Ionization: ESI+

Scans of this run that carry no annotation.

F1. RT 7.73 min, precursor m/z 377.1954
377.1936 100
359.1851 30
345.1689 16
341.1736 19
313.1790 17
299.1633 16
161.0958 16
157.1006 15
145.1011 18
119.0853 16
109.0646 17
107.0854 24
95.0854 17
93.0697 20

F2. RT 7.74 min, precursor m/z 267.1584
267.1580 100
249.1479 28
235.1324 95
222.1852 19
217.1221 49
207.1377 93
193.1220 41
189.1271 30
175.1116 20
165.0908 23
123.0803 21
97.0646 33
95.0854 19
93.0697 20

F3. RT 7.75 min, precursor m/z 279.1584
279.1583 80
261.1479 100
243.1376 21
233.1530 47
219.1377 34
215.1427 25
201.1271 28
187.1118 24
173.1322 27
163.1117 21
149.0233 25
145.1010 22
119.0854 22
95.0854 24

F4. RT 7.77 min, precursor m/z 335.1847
335.1840 100
317.1741 61
317.1373 27
303.1585 30
299.1633 31
289.1787 27
271.1688 40
257.1530 24
159.1165 29
145.1013 31
123.0803 26
119.0854 27
109.0647 25
107.0854 27

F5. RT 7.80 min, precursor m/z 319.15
319.1527 100
301.1785 37
301.1423 34
283.1684 22
273.1840 17
273.1475 38
255.1375 18
213.1268 16
185.1320 17
171.1163 21
157.1008 17
145.1009 20
121.0646 24
107.0852 20

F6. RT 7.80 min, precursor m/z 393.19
393.1865 100
375.2232 72
375.1786 36
361.1631 31
164.1430 42
159.1164 30
135.0802 32
119.0853 41
109.0649 31
107.0852 43
105.0697 31
95.0491 39
93.0697 37
81.0699 31

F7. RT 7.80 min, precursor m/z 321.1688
321.1676 100
303.1580 47
285.1841 18
285.1479 20
275.1637 29
261.1483 23
257.1532 25
243.1377 22
159.1166 19
145.1007 20
119.0854 24
109.0645 18
107.0853 24
95.0855 18

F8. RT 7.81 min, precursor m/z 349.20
349.1996 100
331.1896 49
331.1529 37
313.1784 28
285.1844 29
243.1374 22
159.1161 21
151.0752 22
145.1008 20
133.1010 22
123.0800 22
121.1009 21
119.0852 23
107.0854 24

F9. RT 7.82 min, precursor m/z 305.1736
305.1732 100
287.1633 57
259.1689 32
245.1530 34
241.1583 19
227.1420 23
203.1061 19
157.1010 24
151.0751 25
145.1008 22
135.0799 26
119.0853 21
109.0645 20
107.0852 22

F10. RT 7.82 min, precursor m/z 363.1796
363.1773 100
345.1686 49
317.1736 25
299.1631 31
271.1686 21
257.1520 21
145.1008 21
135.0800 24
133.1011 21
119.0853 21
109.0647 20
107.0854 26
83.0490 23
81.0699 21

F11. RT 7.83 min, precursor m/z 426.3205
426.3211 100
408.3106 10
366.2997 9
348.2892 10
330.2784 5
170.1172 6
137.0958 15
121.1008 5
109.1010 8
107.0853 8
101.0595 5
95.0853 7
88.0392 7
81.0698 5

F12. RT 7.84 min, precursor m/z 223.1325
223.1319 87
205.1219 65
181.1218 37
177.1268 37
163.1114 67
159.1165 37
149.0959 29
149.0230 50
145.1010 32
135.1165 33
125.0958 45
121.1009 37
109.1010 100
107.0853 77

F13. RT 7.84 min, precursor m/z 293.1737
293.1732 100
275.1635 58
233.1169 33
215.1075 28
187.1112 27
173.1324 27
159.1166 30
145.1010 33
121.1010 30
119.0853 34
109.1011 37
109.0646 30
107.0853 35
105.0697 32

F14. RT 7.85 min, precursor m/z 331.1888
331.1881 100
313.1786 28
313.1426 11
295.1681 11
285.1838 12
211.1117 12
183.1161 12
171.1167 13
157.1009 15
145.1009 13
119.0851 12
107.0856 12
105.0694 11
81.0699 13

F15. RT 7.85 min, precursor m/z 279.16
279.1577 100
261.1480 81
233.1530 71
219.1375 35
205.1217 25
201.1272 30
187.1115 24
173.1322 32
159.1167 33
149.0231 29
145.1011 28
133.1010 28
119.0854 36
95.0854 24

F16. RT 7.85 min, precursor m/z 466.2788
466.2794 69
448.2686 100
431.1971 3
430.2590 4
234.1484 9
222.1480 5
142.0839 8
125.0574 4
124.0734 8
119.0832 3
102.0528 13
95.0835 3
85.0629 3
84.0426 8

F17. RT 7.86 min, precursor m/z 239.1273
239.1267 57
207.1012 100
193.1220 30
189.0905 24
180.1140 14
179.1062 39
165.0907 33
163.1115 12
161.0959 21
137.0958 13
133.1009 22
119.0852 22
105.0696 13
93.0697 12

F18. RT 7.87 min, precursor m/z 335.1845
335.1833 100
317.2285 35
317.1742 44
299.1634 29
289.1790 28
271.1690 32
261.1474 23
243.1372 21
233.1162 21
173.0956 23
145.1009 23
119.0854 26
109.1010 23
107.0855 29

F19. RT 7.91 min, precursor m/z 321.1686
321.1677 100
303.1947 21
303.1580 42
285.1478 19
275.1637 23
261.1479 19
257.1530 32
243.1371 20
159.1162 20
157.1010 19
145.1008 19
133.1009 18
119.0851 17
107.0853 21

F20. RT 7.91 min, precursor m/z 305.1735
305.1731 100
287.1633 48
269.1525 17
259.1687 29
245.1529 28
241.1584 18
185.1323 18
171.1168 21
159.1169 19
157.1007 18
145.1007 18
135.0800 18
109.0645 20
107.0854 17

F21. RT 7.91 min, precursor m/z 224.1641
224.1641 100
206.1535 73
180.1375 2
178.1220 5
164.1066 24
163.0989 4
152.1067 4
150.0907 3
136.0753 2

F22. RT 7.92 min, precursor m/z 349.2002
349.1992 100
331.1891 60
331.1529 34
313.1789 37
285.1839 39
187.1111 33
171.1164 34
159.1164 32
151.0751 52
123.0801 37
119.0852 32
109.0647 30
107.0853 34
105.0695 30

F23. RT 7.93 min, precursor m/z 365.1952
365.1935 100
347.1845 64
329.1735 40
301.1787 40
287.1633 35
283.1684 29
171.1167 29
159.1165 28
133.1010 39
119.0852 31
109.0645 32
107.0853 36
93.0696 32
81.0697 29

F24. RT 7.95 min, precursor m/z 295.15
277.1425 100
235.1321 95
231.1375 62
217.1220 85
214.1589 92
203.1063 70
189.1272 70
177.0906 63
175.1115 77
161.0957 64
149.0960 67
119.0854 77
109.0646 72
107.0853 83

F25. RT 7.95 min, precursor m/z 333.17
333.1680 100
315.1958 21
315.1602 36
297.1779 16
287.1636 37
269.1531 25
171.1161 16
157.1010 17
145.1008 19
121.1010 17
119.0852 24
109.0645 17
107.0854 23
105.0696 16

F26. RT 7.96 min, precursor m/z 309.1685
309.1674 100
291.1944 46
291.1584 58
231.1380 49
175.1116 51
171.1166 49
161.0958 46
133.1007 46
119.0853 46
109.1009 46
109.0646 46
107.0853 48
95.0855 51
93.0696 49

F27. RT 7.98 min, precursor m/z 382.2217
365.1956 52
347.1848 100
329.1737 10
319.1891 19
301.1785 30
291.1943 19
283.1684 11
273.1837 19
255.1738 9
245.1170 7
217.1217 8
195.1372 9
147.1165 10
139.0750 8

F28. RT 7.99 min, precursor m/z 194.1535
194.1535 100
166.1590 1
153.1271 6
135.1171 1
135.0438 17
134.1041 1
110.0602 1
107.0850 1
107.0487 2
95.0853 1
83.0853 1
83.0491 1

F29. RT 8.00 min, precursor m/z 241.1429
241.1423 55
223.1323 36
205.1220 54
181.1218 45
177.1268 24
163.1115 53
145.1009 19
135.1165 95
125.0959 39
123.0801 18
121.1009 100
119.0853 20
107.0853 33
95.0853 16

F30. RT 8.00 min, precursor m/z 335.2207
335.2204 58
317.2104 100
317.1738 39
305.2101 51
299.1994 50
243.1373 49
219.1377 36
217.1223 33
205.1219 38
173.1321 52
159.1167 36
119.0853 33
95.0853 38
81.0698 33

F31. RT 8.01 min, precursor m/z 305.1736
305.1734 100
287.1627 61
259.1679 25
245.1532 26
227.1426 18
171.1165 18
161.0959 18
159.1165 21
157.1009 21
145.1011 21
133.1006 19
119.0854 19
109.0646 30
95.0854 19

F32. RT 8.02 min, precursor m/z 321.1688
321.1674 100
303.1938 24
303.1581 43
285.1476 25
275.1632 31
261.1477 24
257.1531 30
243.1376 29
159.1162 29
145.1009 27
119.0853 29
109.0646 23
107.0852 27
105.0696 24

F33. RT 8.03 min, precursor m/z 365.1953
365.1940 95
347.1845 100
333.1680 46
329.1739 54
301.1790 62
157.1010 45
145.1009 58
133.1010 74
119.0853 55
107.0854 46
105.0696 50
95.0852 45
93.0697 50
81.0698 52

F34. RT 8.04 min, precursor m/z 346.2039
346.2043 49
328.1931 21
298.2003 39
280.1893 3
194.0842 64
176.0736 100
159.0470 9
158.0631 31
135.1165 5
129.0544 3
128.0703 20
117.0368 3
110.0598 32
93.0697 4

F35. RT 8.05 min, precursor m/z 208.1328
208.1329 100
167.0127 1
165.0780 3
143.9966 15
125.9860 13
120.9805 1
102.9701 8
84.9596 57

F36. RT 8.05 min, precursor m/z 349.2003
349.1996 100
331.1893 55
313.1784 27
289.1787 25
285.1842 31
271.1690 23
229.1217 24
159.1164 24
151.0751 34
119.0854 31
109.0647 28
107.0855 32
95.0855 25
81.0698 26

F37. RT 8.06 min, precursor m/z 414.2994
414.2997 100
396.2898 17
320.2573 7
159.1170 4
119.0854 5
109.0648 4
107.0853 4
98.0963 9
96.0806 95
95.0854 5
95.0490 7
93.0697 5
81.0699 4
81.0574 6

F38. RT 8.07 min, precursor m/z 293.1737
293.1734 100
275.1636 82
247.1686 42
201.1268 47
189.1271 42
173.1328 41
159.1166 59
145.1007 47
133.1009 53
131.0851 43
119.0853 52
109.0646 46
107.0853 49
93.0697 41

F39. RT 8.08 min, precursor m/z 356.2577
356.2571 100
338.2467 10
321.1687 3
307.1529 3
244.1687 2
229.1816 4
214.1586 2
172.1112 2
146.0958 2
109.1012 2
107.0854 2
95.0854 2
93.0697 2
91.0538 2

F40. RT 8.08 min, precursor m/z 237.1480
237.1478 25
219.1377 13
205.1220 100
191.1427 8
177.1270 97
177.0919 9
163.1114 10
159.1167 12
149.0958 7
135.0802 8
121.0646 18
109.1009 9
107.0852 9
93.0696 8

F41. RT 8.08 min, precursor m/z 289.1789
289.1787 100
271.1684 44
243.1734 24
229.1584 20
229.1216 17
213.1267 17
187.1118 18
173.0958 20
171.1166 17
159.1166 21
157.1010 18
145.1010 23
135.0802 20
119.0852 20

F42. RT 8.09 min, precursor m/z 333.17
333.1674 100
315.1946 40
315.1578 36
297.1840 23
287.1632 25
273.1478 21
269.1533 20
171.1165 22
157.1010 25
145.1010 22
119.0854 25
109.1011 23
107.0854 25
81.0700 20

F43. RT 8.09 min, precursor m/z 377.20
359.1836 100
345.1683 63
341.1747 64
313.1791 74
299.1636 60
281.1526 53
157.1014 58
149.0963 59
135.0801 64
133.1008 53
121.1007 54
119.0854 78
109.0647 64
107.0853 72

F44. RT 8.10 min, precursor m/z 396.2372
396.2347 21
378.2279 14
179.1426 31
165.0906 42
163.1112 15
140.1065 12
139.1114 20
123.0801 20
121.1010 17
115.0751 12
107.0853 19
95.0853 21
95.0489 22
83.0490 100

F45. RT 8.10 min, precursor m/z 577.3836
577.3884 54
559.3732 100
541.3632 16
529.3625 8
465.2950 4
423.2982 2
198.1483 10
145.1014 2
121.1008 2
112.0755 3
107.0851 4
97.0646 2
93.0696 2

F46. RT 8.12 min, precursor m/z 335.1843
335.1836 100
317.2105 24
317.1741 54
303.1584 26
299.1634 29
271.1684 28
257.1530 23
243.1375 23
159.1164 25
145.1007 23
119.0851 27
109.1009 25
107.0853 30
95.0854 28

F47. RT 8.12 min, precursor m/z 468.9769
468.9767 100
327.0484 1
326.9499 2
300.9725 2
186.0153 2
175.0749 10
174.0671 28
169.0128 13
168.0047 3
146.0726 1
145.1220 1
107.0850 1
95.0854 1
81.0697 1

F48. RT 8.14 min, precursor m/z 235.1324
235.1318 100
217.1216 39
207.1373 42
203.1062 32
189.1270 37
175.1113 53
165.0907 46
159.1165 44
157.1008 47
147.1165 29
131.0852 53
119.0852 37
105.0696 39
93.0697 29

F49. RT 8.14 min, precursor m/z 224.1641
224.1641 100
206.1535 76
180.1376 2
178.1222 5
164.1066 25
163.0988 4
152.1067 4
150.0911 3
148.0752 2
138.0910 6
136.0754 2
110.0598 2

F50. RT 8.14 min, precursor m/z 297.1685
279.1574 14
265.1427 13
261.1479 40
243.1375 16
237.1464 11
233.1164 10
219.1375 19
205.1218 15
193.1219 100
151.0753 18
121.1008 9
109.0646 20
107.0854 11
81.0698 9

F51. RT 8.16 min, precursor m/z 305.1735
305.1733 100
287.1633 54
259.1692 26
245.1534 25
203.1062 21
185.1317 20
171.1163 19
159.1163 20
157.1010 25
145.1009 22
133.1011 20
121.1009 18
119.0852 21
109.0646 22

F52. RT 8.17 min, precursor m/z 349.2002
349.1992 100
331.1894 56
331.1524 28
317.1737 26
313.1785 31
285.1834 25
271.1685 30
187.1114 26
161.0959 26
159.1164 31
157.1006 28
107.0854 30
105.0697 26
81.0698 26

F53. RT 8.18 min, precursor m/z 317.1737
317.1729 100
299.1994 14
299.1631 38
271.1685 26
257.1527 19
187.1111 13
161.0956 25
159.1165 13
145.1011 16
143.0851 13
133.1007 13
119.0852 16
109.0645 13
107.0850 13

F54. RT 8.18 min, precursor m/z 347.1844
347.1836 100
329.2097 17
329.1737 40
301.1787 22
283.1685 23
269.1532 17
135.0801 18
133.1010 24
119.0855 22
107.0854 19
105.0696 21
101.0595 16
93.0699 17
81.0699 16

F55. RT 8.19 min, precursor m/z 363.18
363.1773 100
345.2059 26
345.1699 29
331.1521 27
317.1740 35
303.8969 28
299.1633 37
171.1165 26
145.1010 28
119.0852 30
109.0647 30
107.0852 29
95.0853 29
93.0695 25

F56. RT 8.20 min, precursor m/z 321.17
321.1678 100
303.1939 32
303.1582 61
275.1635 41
257.1528 33
243.1369 33
175.1113 28
173.1318 29
159.1167 32
135.0802 32
121.1009 29
119.0853 31
109.0645 30
107.0854 34

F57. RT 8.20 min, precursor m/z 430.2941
430.2941 100
124.0754 10
121.1009 9
121.0645 11
119.0852 9
112.0754 94
109.1009 10
109.0645 17
107.0852 11
96.0805 96
95.0489 18
93.0697 14
81.0698 9
81.0334 12

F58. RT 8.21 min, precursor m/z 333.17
333.1674 100
315.1942 35
315.1579 43
297.1842 25
287.1630 32
269.1528 24
171.1158 24
159.1162 33
145.1009 30
133.1008 24
107.0854 33
105.0698 24
93.0696 28
85.0647 23

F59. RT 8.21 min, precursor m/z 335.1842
335.1833 100
317.1744 54
303.1573 48
299.1632 27
289.1786 25
271.1685 30
257.1532 24
171.1166 24
157.1008 25
145.1007 25
121.1011 23
119.0852 28
109.0646 23
107.0853 25

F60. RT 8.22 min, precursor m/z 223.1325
223.1318 56
205.1219 28
181.1218 56
165.0907 25
163.1114 60
159.1165 26
145.1009 26
135.1165 27
125.0958 60
121.1009 29
119.0853 23
107.0853 100
97.0282 39
83.0854 43
